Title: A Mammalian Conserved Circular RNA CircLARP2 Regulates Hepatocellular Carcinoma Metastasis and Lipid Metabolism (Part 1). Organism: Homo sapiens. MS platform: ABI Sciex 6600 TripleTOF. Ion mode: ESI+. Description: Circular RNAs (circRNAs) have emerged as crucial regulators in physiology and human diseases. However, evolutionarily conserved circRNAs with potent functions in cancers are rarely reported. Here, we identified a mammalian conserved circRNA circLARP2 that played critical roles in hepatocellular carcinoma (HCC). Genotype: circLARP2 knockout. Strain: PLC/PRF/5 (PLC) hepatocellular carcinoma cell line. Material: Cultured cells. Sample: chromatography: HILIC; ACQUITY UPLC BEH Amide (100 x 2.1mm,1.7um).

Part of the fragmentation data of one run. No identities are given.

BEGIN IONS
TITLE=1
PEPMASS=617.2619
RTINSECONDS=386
617.2610 100
497.0746 3
260.0217 2
471.1884 2
504.1709 2
504.1930 2
615.3248 2
615.3841 2
70.0658 1
238.0813 1
242.1051 1
351.1596 1
389.1512 1
401.9339 1
504.1488 1
600.2173 1
615.3458 1
END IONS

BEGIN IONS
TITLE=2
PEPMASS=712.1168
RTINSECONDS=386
497.0778 100
651.0597 11
260.0239 8
712.1239 8
238.0379 6
589.9883 6
436.0025 5
497.9617 3
528.9303 3
528.9691 3
617.2470 3
617.2784 3
651.0095 3
651.1063 3
END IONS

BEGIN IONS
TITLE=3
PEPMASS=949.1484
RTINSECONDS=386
734.0891 100
888.1014 9
888.0511 6
497.0464 4
497.0621 4
550.8973 4
550.9369 4
673.0241 4
731.8406 4
888.1474 4
734.0244 4
END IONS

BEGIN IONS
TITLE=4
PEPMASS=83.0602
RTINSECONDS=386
42.0352 100
56.0477 67
83.0630 67
END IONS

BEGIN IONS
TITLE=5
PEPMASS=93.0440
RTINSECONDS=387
66.0322 100
93.0409 50
END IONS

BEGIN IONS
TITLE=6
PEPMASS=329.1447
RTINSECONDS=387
197.1010 100
134.0766 30
136.0854 30
84.0560 24
151.0936 24
180.0753 18
98.9857 12
120.0539 12
108.0596 6
110.0746 6
114.0522 6
119.0583 6
123.0735 6
148.0808 6
152.0815 6
180.0621 6
239.1056 6
284.1165 6
END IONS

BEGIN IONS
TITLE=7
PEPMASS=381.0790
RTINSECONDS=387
182.0133 100
168.0013 60
182.0379 40
164.9914 20
167.9867 20
264.0704 20
264.0818 20
276.0666 20
276.0829 20
337.0912 20
END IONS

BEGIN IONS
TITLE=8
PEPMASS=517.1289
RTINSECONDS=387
280.0829 100
221.0218 24
104.1086 14
END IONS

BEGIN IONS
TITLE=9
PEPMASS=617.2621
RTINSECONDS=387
617.2673 100
471.2062 4
260.0237 2
351.1593 2
471.2306 2
497.0929 2
504.1830 2
615.3556 2
86.0947 1
167.0882 1
275.9942 1
289.0908 1
327.1831 1
471.1787 1
497.0428 1
504.1483 1
615.2963 1
END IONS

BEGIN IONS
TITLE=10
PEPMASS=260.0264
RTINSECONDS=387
198.9757 100
124.9356 32
104.1029 29
167.9867 19
106.1125 17
86.0921 10
124.9985 10
127.0001 10
260.0259 10
105.1103 7
106.0257 7
216.9958 7
60.0764 3
62.9784 3
70.0658 3
98.9717 3
105.1147 3
125.9997 3
127.0413 3
136.0887 3
137.0181 3
185.9856 3
186.0738 3
242.0195 3
END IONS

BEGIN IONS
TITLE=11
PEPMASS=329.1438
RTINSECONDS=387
197.1030 100
151.0988 32
84.0573 15
98.9857 15
134.0733 15
136.0821 15
180.0734 11
119.0552 8
70.0669 4
114.0507 4
123.0688 4
123.0782 4
152.0746 4
153.1143 4
162.0731 4
180.0904 4
END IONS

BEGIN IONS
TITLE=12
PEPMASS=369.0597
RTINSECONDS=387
169.9998 100
264.0522 21
152.9718 14
252.0440 14
252.0641 14
70.0599 7
83.0579 7
167.9776 7
180.9816 7
197.9858 7
252.0730 7
260.0214 7
262.0374 7
279.0796 7
323.0506 7
325.0616 7
352.1844 7
END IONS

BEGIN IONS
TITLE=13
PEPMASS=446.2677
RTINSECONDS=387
446.2639 100
211.1119 40
298.1490 40
333.1759 40
201.1222 20
228.1437 20
292.1403 20
333.1862 20
333.1990 20
358.1907 20
358.2094 20
384.2018 20
428.2611 20
429.2300 20
END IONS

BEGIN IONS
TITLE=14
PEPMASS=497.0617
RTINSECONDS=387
260.0259 100
497.0616 21
198.9737 18
167.9776 11
436.0021 6
259.2244 5
436.0167 5
185.9818 3
242.0152 3
242.0261 3
280.1064 3
END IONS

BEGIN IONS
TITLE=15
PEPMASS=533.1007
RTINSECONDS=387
296.0660 100
280.0876 86
236.9917 34
104.1086 25
237.0047 17
260.0237 17
431.8396 17
221.0009 8
221.0135 8
275.9942 8
431.8542 8
431.8805 8
497.0647 8
END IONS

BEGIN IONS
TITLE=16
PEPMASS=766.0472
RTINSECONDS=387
513.0565 100
513.0120 77
291.9746 36
529.0235 36
276.0059 24
529.0009 24
291.9914 12
705.0161 12
END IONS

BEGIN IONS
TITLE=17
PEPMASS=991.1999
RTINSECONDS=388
991.2100 100
754.1472 5
754.1742 5
104.1086 3
517.1292 3
517.1516 3
734.0921 3
280.0806 1
280.0923 1
513.0470 1
734.0693 1
754.2282 1
762.0866 1
775.9828 1
776.1746 1
930.1368 1
988.0624 1
END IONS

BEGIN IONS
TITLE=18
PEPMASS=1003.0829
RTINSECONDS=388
1003.0976 100
750.0699 11
766.0408 8
750.1315 8
766.0758 6
991.1701 3
991.2277 3
513.0247 2
513.0438 2
529.0364 2
766.0019 2
902.9277 2
942.0287 2
942.9175 2
991.2586 2
END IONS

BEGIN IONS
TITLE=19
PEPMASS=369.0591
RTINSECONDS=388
170.0000 100
167.9851 19
264.0570 19
235.0188 13
279.0753 13
325.0747 13
83.0555 6
97.0340 6
152.9668 6
168.9938 6
171.0055 6
180.9685 6
187.0317 6
213.1198 6
241.1593 6
252.0376 6
277.0460 6
279.0471 6
281.0695 6
323.0535 6
325.0570 6
END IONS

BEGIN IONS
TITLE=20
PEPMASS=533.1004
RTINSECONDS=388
296.0567 100
280.0833 68
104.1087 54
236.9811 41
221.0242 27
296.1026 14
END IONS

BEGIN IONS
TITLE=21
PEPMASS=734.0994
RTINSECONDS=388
734.1044 100
497.0559 34
260.0262 7
673.0570 6
435.9967 1
550.9238 1
497.1217 1
END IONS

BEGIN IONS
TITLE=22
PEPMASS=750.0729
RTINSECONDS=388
750.0746 100
513.0412 21
497.0747 20
275.9945 10
276.0108 8
497.0403 8
275.9805 6
734.1082 6
260.0376 4
688.9794 4
689.0605 4
214.9454 2
260.0149 2
260.0240 2
452.0032 2
512.9775 2
566.8694 2
689.0052 2
734.0511 2
734.1273 2
END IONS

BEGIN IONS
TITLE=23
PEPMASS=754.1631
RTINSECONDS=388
754.1558 100
280.1044 67
517.1106 16
517.1298 16
104.1044 8
221.0221 8
497.0434 8
750.0593 8
497.0591 4
517.0850 4
525.0883 4
693.0834 4
751.8036 4
END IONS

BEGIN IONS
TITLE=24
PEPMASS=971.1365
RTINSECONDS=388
971.1441 100
734.1196 5
497.0653 2
497.0465 1
260.0194 1
497.0841 1
910.0916 1
968.1248 1
734.0511 1
END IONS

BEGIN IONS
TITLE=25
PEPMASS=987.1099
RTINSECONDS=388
987.1097 100
734.1120 10
750.0708 6
734.0663 6
750.1054 4
971.0916 3
971.1134 3
276.0015 2
734.0968 2
734.1653 2
971.1835 2
497.0559 1
497.0716 1
513.0349 1
926.0624 1
983.9732 1
984.0305 1
984.1011 1
END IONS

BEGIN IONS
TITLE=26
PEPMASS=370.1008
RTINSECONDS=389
104.1101 100
169.9964 50
170.0147 50
311.0166 50
311.0488 50
370.0967 50
97.0257 25
124.0875 25
168.9810 25
171.0000 25
325.0874 25
END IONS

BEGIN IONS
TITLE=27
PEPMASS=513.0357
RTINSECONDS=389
276.0038 100
260.0285 37
214.9454 29
183.9505 7
260.0036 7
END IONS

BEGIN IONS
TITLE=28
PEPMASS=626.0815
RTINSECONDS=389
409.9633 100
409.9406 84
389.0570 66
471.0024 49
471.0298 49
389.0265 37
565.0274 12
END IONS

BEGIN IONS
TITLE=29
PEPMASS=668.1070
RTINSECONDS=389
136.0643 100
227.0246 28
339.0475 28
668.0972 28
227.0331 21
321.0487 21
330.0544 21
421.0627 21
97.0271 14
403.0447 14
515.0484 14
190.9980 7
227.0543 7
309.0372 7
367.0133 7
386.0582 7
403.0193 7
419.0381 7
421.0339 7
431.1571 7
515.0197 7
523.0103 7
533.0298 7
548.0646 7
607.0326 7
650.0598 7
650.1494 7
658.0632 7
END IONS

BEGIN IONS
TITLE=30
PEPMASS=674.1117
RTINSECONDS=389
674.1038 100
539.0029 54
437.0684 42
437.0919 31
497.0528 19
538.9638 19
200.0438 13
260.0398 13
396.9517 13
497.0685 13
376.0217 6
406.9331 6
424.9471 6
497.0904 6
665.2925 6
END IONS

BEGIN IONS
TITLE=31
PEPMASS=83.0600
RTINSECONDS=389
42.0353 100
56.0510 67
END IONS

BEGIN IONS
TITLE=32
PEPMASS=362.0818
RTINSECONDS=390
86.0988 100
166.0493 67
200.0439 67
284.9987 67
316.1328 67
344.0651 67
60.0819 33
70.0612 33
71.0681 33
100.0527 33
116.0631 33
116.0873 33
122.9896 33
124.9971 33
145.0478 33
158.0873 33
159.0854 33
176.1187 33
179.0061 33
183.9925 33
184.0878 33
215.1124 33
216.1111 33
230.0881 33
232.9897 33
266.0750 33
266.1002 33
344.0938 33
END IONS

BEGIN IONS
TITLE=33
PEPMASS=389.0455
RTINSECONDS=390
235.9980 100
233.9731 52
189.9837 21
252.1024 21
116.0707 10
129.0530 10
129.0913 10
189.9915 10
195.0765 10
250.9947 10
251.9797 10
365.1072 10
365.1180 10
END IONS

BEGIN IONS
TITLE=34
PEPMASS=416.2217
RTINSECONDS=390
416.2269 100
286.1505 40
114.0554 26
269.1300 26
275.9969 26
70.0600 13
84.0458 13
101.0630 13
116.0646 13
128.0763 13
129.0482 13
131.0851 13
158.0927 13
175.1075 13
200.0876 13
225.1189 13
241.1376 13
242.1008 13
254.1122 13
276.0110 13
286.1362 13
END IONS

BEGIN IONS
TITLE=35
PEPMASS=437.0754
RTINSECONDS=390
200.0399 100
72.0810 15
167.9870 15
198.9602 15
240.1348 15
260.0060 15
260.0445 15
END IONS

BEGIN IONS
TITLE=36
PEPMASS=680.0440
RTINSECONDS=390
544.9899 100
680.0385 97
350.9966 55
351.0150 21
526.9739 17
662.0347 17
374.0407 13
412.9593 13
430.9472 13
496.9810 13
374.0027 8
374.0244 8
412.9422 8
526.9998 8
658.0815 8
662.0709 8
276.0040 4
280.0834 4
332.9739 4
349.8891 4
465.0927 4
496.9528 4
522.9880 4
523.0137 4
658.0491 4
END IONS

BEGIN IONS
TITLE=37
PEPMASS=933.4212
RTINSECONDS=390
933.4283 100
718.0164 12
696.2578 6
717.9636 6
871.9984 6
924.3916 6
930.4898 6
END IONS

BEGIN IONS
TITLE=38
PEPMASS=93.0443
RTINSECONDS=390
66.0335 100
93.0424 100
END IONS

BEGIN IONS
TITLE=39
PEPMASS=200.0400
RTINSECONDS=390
98.9775 100
81.0444 50
95.0565 50
129.0913 50
137.0776 50
END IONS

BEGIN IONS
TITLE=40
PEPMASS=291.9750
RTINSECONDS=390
85.0433 100
144.0595 100
274.0930 100
END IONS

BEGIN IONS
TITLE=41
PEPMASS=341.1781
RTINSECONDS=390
192.0677 100
234.0957 71
209.0978 54
193.0563 28
116.0722 23
306.1145 23
155.0788 17
180.1076 17
200.0459 17
276.1020 17
324.1330 17
70.0612 11
72.0464 11
180.1189 11
181.0991 11
208.1013 11
226.1152 11
83.0606 6
85.0238 6
106.0375 6
119.0447 6
132.0603 6
132.0716 6
133.0472 6
163.0157 6
179.0493 6
181.1104 6
209.1262 6
END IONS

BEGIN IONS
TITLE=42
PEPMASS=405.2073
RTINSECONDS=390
285.1031 100
165.0621 99
405.2088 95
251.9641 67
175.1224 36
249.9494 36
285.0841 36
112.0830 24
144.0763 24
158.0873 24
165.0711 24
213.0809 24
251.9507 24
361.1762 24
375.1341 24
70.0600 12
70.0659 12
74.0581 12
97.0272 12
112.0874 12
116.0631 12
126.0519 12
143.0274 12
144.0696 12
215.1124 12
237.9730 12
241.1288 12
251.9886 12
END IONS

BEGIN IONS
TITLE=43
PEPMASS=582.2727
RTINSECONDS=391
565.2415 100
200.0419 50
263.1354 50
366.0207 50
367.0511 50
404.9910 50
426.9977 50
END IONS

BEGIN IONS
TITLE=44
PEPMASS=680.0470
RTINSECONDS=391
680.0385 100
544.9899 69
351.0045 44
430.9793 17
373.9945 8
374.0380 8
526.9739 8
527.0030 8
332.9944 4
374.0135 4
392.0286 4
412.9507 4
496.9810 4
526.9482 4
560.0750 4
644.0585 4
662.0419 4
662.0673 4
END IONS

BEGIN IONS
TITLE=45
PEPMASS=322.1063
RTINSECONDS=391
90.0322 100
130.0461 100
END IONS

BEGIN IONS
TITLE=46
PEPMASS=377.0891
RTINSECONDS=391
200.0338 100
END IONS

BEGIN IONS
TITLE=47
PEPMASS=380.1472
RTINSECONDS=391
162.0214 100
144.0155 67
84.0354 33
84.0805 33
89.0601 33
105.0370 33
116.0176 33
131.0528 33
174.0157 33
216.0654 33
234.0804 33
305.1340 33
363.1307 33
380.1501 33
END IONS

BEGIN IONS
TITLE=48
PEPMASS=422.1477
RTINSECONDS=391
70.0635 100
211.0100 100
324.0796 100
211.0283 50
217.1140 50
324.0594 50
351.1753 50
422.1417 50
END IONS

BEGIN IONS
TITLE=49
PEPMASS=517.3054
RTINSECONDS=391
280.0855 100
404.2388 50
104.1015 25
221.0094 25
377.0986 25
499.2857 25
END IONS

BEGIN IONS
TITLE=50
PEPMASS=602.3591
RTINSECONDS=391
70.0623 100
260.0193 100
213.1218 50
408.2379 50
523.5983 50
571.3344 50
END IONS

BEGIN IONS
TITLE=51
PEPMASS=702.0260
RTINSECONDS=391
702.0274 100
350.9963 39
351.0068 16
374.0105 16
683.9939 8
END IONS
